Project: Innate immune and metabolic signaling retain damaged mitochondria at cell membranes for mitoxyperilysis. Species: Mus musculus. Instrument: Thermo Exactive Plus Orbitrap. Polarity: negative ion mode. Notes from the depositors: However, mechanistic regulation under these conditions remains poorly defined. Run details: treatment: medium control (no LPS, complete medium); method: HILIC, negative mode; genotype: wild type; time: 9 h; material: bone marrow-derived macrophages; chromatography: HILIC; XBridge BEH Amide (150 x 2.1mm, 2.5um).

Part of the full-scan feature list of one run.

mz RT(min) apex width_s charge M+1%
62.1864 16.63 2.9e5 92 - -
127.9965 16.63 2.3e5 21 - -
744.0167 16.63 1.9e5 30 - -
141.0409 16.63 1.6e5 16 - -
66.9162 16.63 7.4e4 64 - -
140.9934 16.67 9.4e4 21 - -
397.9848 16.67 8.1e4 21 - -
472.0363 16.71 6.6e5 87 - -
141.0609 16.71 3.4e5 32 - -
562.9886 16.71 2.7e5 28 - -
236.9712 16.71 2.3e5 16 - -
97.0268 16.71 2.3e5 21 - -
867.5276 16.71 2.2e5 12 2 93
452.0140 16.71 2.0e5 14 - -
370.0109 16.71 2.0e5 32 - -
185.1117 16.71 2.0e5 23 - -
141.0510 16.71 1.9e5 26 - -
305.1633 16.71 9.0e4 39 - -
387.2267 16.71 8.1e4 23 - -
64.8076 16.71 6.9e4 30 - -
272.0185 16.75 9.3e5 9 - -
838.5495 16.75 8.2e5 37 1 23
124.0016 16.75 5.5e5 105 - -
115.0037 16.75 4.7e5 9 - -
382.9952 16.75 4.5e5 12 - -
846.0448 16.75 4.5e5 12 - -
82.0031 16.75 4.4e5 53 - -
218.9887 16.75 3.1e5 9 - -
546.9999 16.75 2.7e5 9 - -
629.0059 16.75 2.6e5 12 - -
63.9619 16.75 2.4e5 9 - -
565.0483 16.75 2.4e5 19 - -
395.9849 16.75 2.1e5 28 - -
121.0295 16.75 2.0e5 44 - -
313.9816 16.75 2.0e5 46 - -
283.2641 16.75 7.3e4 16 - -
93.4756 16.75 6.1e4 55 - -
480.9845 16.79 6.5e5 37 - -
300.9916 16.79 5.5e5 12 - -
197.0068 16.79 4.4e5 14 - -
255.2330 16.79 2.5e5 19 - -
140.0086 16.79 1.9e5 37 - -
71.0134 16.79 5.5e4 30 - -
335.0895 16.83 9.0e5 9 - -
61.0175 16.83 7.5e5 37 - -
555.0424 16.83 1.7e5 37 - -
390.1020 16.86 8.4e5 12 - -
560.9879 16.86 4.2e5 53 - -
61.9878 16.86 3.2e5 41 - -
826.5238 16.86 2.1e5 32 - -
169.0119 16.86 1.8e5 12 - -
141.0638 16.86 7.3e4 21 - -
167.9972 16.90 1.7e5 9 - -
141.0507 16.90 8.9e4 32 - -
143.0713 16.90 6.9e4 27 - -
199.0701 16.94 5.9e5 14 - -
510.0112 16.94 4.1e5 11 - -
262.0015 16.94 3.2e5 7 - -
638.0192 16.94 2.6e5 9 - -
342.2003 16.94 1.4e5 18 - -
392.0090 16.94 1.2e5 9 - -
642.9925 16.98 2.7e5 23 - -
264.0023 16.98 1.4e5 14 - -
62.1868 16.98 6.1e4 16 - -
651.1084 17.02 9.0e5 9 - -
487.1007 17.02 8.8e5 9 - -
569.1047 17.02 8.1e5 9 - -
733.1121 17.02 7.0e5 9 - -
405.0977 17.02 6.6e5 9 - -
815.1158 17.02 4.4e5 9 - -
231.9783 17.02 3.4e5 32 - -
323.0949 17.02 2.6e5 9 - -
145.9990 17.02 2.2e5 11 - -
174.0409 17.02 1.9e5 14 - -
140.9923 17.02 1.7e5 16 - -
674.0211 17.02 6.8e4 11 - -
117.0194 17.02 4.4e4 20 - -
194.0547 17.05 8.3e5 11 - -
112.0516 17.05 7.8e5 11 - -
598.0365 17.05 6.7e5 11 - -
434.0303 17.05 6.2e5 9 - -
516.0324 17.05 5.7e5 11 - -
213.0623 17.05 5.7e5 11 - -
680.0423 17.05 5.2e5 11 - -
352.0272 17.05 4.1e5 9 - -
190.0180 17.05 4.1e5 11 - -
198.0495 17.05 3.9e5 11 - -
690.0705 17.05 3.1e5 11 - -
526.0617 17.05 3.0e5 14 - -
444.0588 17.05 3.0e5 11 - -
608.0652 17.05 3.0e5 9 - -
131.0593 17.05 2.4e5 9 - -
230.9798 17.05 1.5e5 51 - -
762.0464 17.09 4.7e5 14 - -
130.0510 17.09 3.9e5 16 - -
362.0559 17.09 3.2e5 9 - -
772.0752 17.09 2.8e5 7 - -
193.0652 17.13 5.1e5 9 - -
620.0249 17.17 4.0e5 21 - -
865.0334 17.17 2.9e5 16 - -
867.5264 17.17 2.4e5 9 - -
857.0020 17.17 2.3e5 21 - -
140.9939 17.17 1.9e5 46 - -
141.0383 17.17 1.5e5 69 - -
129.0922 17.17 9.9e4 46 - -
838.5493 17.20 6.4e5 32 - -
365.1354 17.20 2.9e5 9 - -
577.5505 17.20 1.7e5 46 - -
447.9854 17.20 1.7e5 30 - -
257.0751 17.24 5.6e5 9 - -
184.0592 17.24 3.4e5 9 - -
480.0008 17.24 2.7e5 23 - -
774.0044 17.24 2.6e5 23 - -
281.9819 17.24 2.1e5 30 - -
401.0417 17.24 1.8e5 23 - -
231.9914 17.24 8.5e4 14 - -
91.6328 17.28 9.3e5 12 - -
391.5714 17.28 8.5e5 7 - -
195.0510 17.28 4.6e5 16 - -
176.0097 17.28 4.0e5 16 - -
308.0307 17.28 3.8e5 87 - -
456.0166 17.28 3.0e5 34 - -
867.0248 17.28 2.9e5 28 - -
882.0565 17.28 2.3e5 28 - -
529.9875 17.28 2.0e5 25 - -
867.5661 17.28 2.0e5 14 - -
472.0037 17.28 1.8e5 12 - -
421.0819 17.28 1.7e5 7 - -
85.5946 17.28 1.1e5 85 - -
140.9993 17.32 4.1e5 39 - -
839.5446 17.32 3.5e5 14 - -
141.0634 17.32 1.0e5 14 - -
141.0401 17.32 8.2e4 34 - -
860.0605 17.36 9.4e5 14 - -
236.9991 17.36 7.3e5 30 - -
856.0831 17.36 7.1e5 21 - -
828.5515 17.36 3.5e5 7 2 56
869.5548 17.36 3.3e5 14 - -
157.1234 17.36 3.2e5 21 - -
798.5417 17.36 3.1e5 7 - -
746.5465 17.36 3.0e5 7 - -
826.0215 17.36 3.0e5 21 - -
99.0063 17.36 2.9e5 41 - -
483.0085 17.36 2.4e5 14 - -
401.0058 17.36 2.1e5 21 - -
345.0153 17.36 7.8e4 21 - -
385.0731 17.40 8.2e5 9 - -
221.0665 17.40 7.3e5 23 - -
61.0175 17.40 6.3e5 9 - -
229.0806 17.40 5.8e5 12 - -
606.1631 17.40 4.7e5 12 - -
134.0472 17.40 4.6e5 36 - -
127.0513 17.40 4.3e5 14 - -
501.1929 17.40 3.7e5 12 - -
418.1116 17.40 3.7e5 9 - -
319.0022 17.40 3.5e5 12 - -
368.0378 17.40 3.5e5 14 - -
467.0749 17.40 3.3e5 7 - -
787.5513 17.40 3.3e5 14 - -
101.0244 17.40 3.2e5 12 - -
565.0117 17.40 3.0e5 12 - -
729.0202 17.40 2.7e5 14 - -
209.0543 17.40 2.6e5 9 - -
744.0158 17.40 2.6e5 14 - -
119.0349 17.40 2.6e5 9 - -
347.0530 17.40 2.6e5 12 - -
71.0134 17.40 1.9e5 9 - -
288.0074 17.40 9.3e4 37 - -
63.1686 17.40 5.5e4 34 - -
106.2712 17.40 5.2e4 16 - -
826.0704 17.44 9.3e5 12 - -
141.0349 17.44 4.5e5 16 - -
445.1575 17.44 3.8e5 7 - -
756.0437 17.44 2.2e5 21 - -
390.0006 17.44 1.5e5 16 - -
811.0249 17.44 1.0e5 16 - -
113.0245 17.44 9.5e4 57 - -
342.2001 17.44 8.1e4 66 - -
243.0484 17.44 7.9e4 14 - -
171.0064 17.47 6.8e5 18 - -
356.9945 17.47 2.2e5 14 - -
78.9585 17.47 9.5e4 23 - -
387.1080 17.47 7.3e4 28 - -
126.6251 17.47 6.1e4 16 - -
894.0592 17.51 8.1e5 14 - -
215.0649 17.51 5.1e5 11 - -
702.0287 17.51 2.8e5 14 - -
897.5029 17.51 2.4e5 52 - -
115.0400 17.51 2.1e5 11 - -
845.5529 17.51 1.8e5 9 - -
292.0102 17.51 1.6e5 14 - -
66.9162 17.51 6.9e4 74 - -
184.0591 17.55 9.2e5 9 - -
797.5468 17.55 3.8e5 28 - -
594.0745 17.55 3.1e5 9 - -
512.0711 17.55 3.1e5 11 - -
567.0069 17.55 2.8e5 23 - -
691.1900 17.55 1.8e5 11 - -
253.0095 17.55 1.7e5 11 - -
305.1629 17.55 6.1e4 25 - -
